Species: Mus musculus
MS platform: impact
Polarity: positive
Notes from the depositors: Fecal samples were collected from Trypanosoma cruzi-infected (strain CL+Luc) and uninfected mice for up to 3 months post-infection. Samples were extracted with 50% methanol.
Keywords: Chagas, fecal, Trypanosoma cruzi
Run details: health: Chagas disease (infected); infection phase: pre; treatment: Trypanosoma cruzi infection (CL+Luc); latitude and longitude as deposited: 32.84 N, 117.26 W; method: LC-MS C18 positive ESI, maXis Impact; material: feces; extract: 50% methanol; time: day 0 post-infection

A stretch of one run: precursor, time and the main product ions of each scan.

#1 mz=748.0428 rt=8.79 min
strong (>30%): 117.0959 744.8494 745.1823 745.5161 745.8488
medium (5-30%): 99.0861 115.0794 157.1252 175.1370 389.2525

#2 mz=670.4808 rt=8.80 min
strong (>30%): 87.0499 117.0952 133.0905 175.1382 233.1765 331.2091 389.2525 447.2965 505.3351 563.3780

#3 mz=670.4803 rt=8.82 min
strong (>30%): 117.0957 157.1072 175.1356 233.1784 389.2528 447.2942 448.2980 505.3338 563.3805 621.4207

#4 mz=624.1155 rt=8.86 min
strong (>30%): 622.0278
medium (5-30%): 115.0808 117.0959 389.2524 447.2905 505.3372 540.0042 621.4164
weak (<5%): 331.2076 558.0202

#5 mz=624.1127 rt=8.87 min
strong (>30%): 622.0284
medium (5-30%): 117.0958 133.0904 175.1353 389.2527 447.2965 505.3336 540.0093 563.3781
weak (<5%): 621.4231

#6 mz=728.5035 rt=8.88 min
strong (>30%): 108.0914 115.0811 117.0958 175.1372 233.1790 389.2506 447.2944 563.3443
medium (5-30%): 99.0865 157.1256

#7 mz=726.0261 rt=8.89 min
strong (>30%): 108.0908 117.0956 175.1359
medium (5-30%): 87.0498 115.0799 133.0911 157.1268 233.1786 389.2194 447.2970

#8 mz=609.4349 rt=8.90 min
strong (>30%): 87.0506 115.0802 117.0967 157.1280 313.1993 389.2517 393.2134 447.2964 505.3360 563.3743

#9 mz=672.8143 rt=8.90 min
strong (>30%): 117.0961 133.0906 670.4547 670.9580
medium (5-30%): 99.0852 157.1276 175.1357 177.1144 669.4393 669.9464

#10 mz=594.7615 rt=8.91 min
strong (>30%): 117.0960 133.0891 175.1366 313.2025 389.2502 407.2250 447.2866 465.2648 505.3389 581.3557

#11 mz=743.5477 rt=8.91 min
strong (>30%): 99.0847 115.0798 117.0962 157.1258 175.1373 447.2921 467.3153 505.3378 679.4615 737.4988

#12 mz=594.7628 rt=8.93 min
strong (>30%): 87.0484 115.0797 117.0958 175.1355 389.2487 407.2229 447.2879 505.3310 523.3148 563.3656
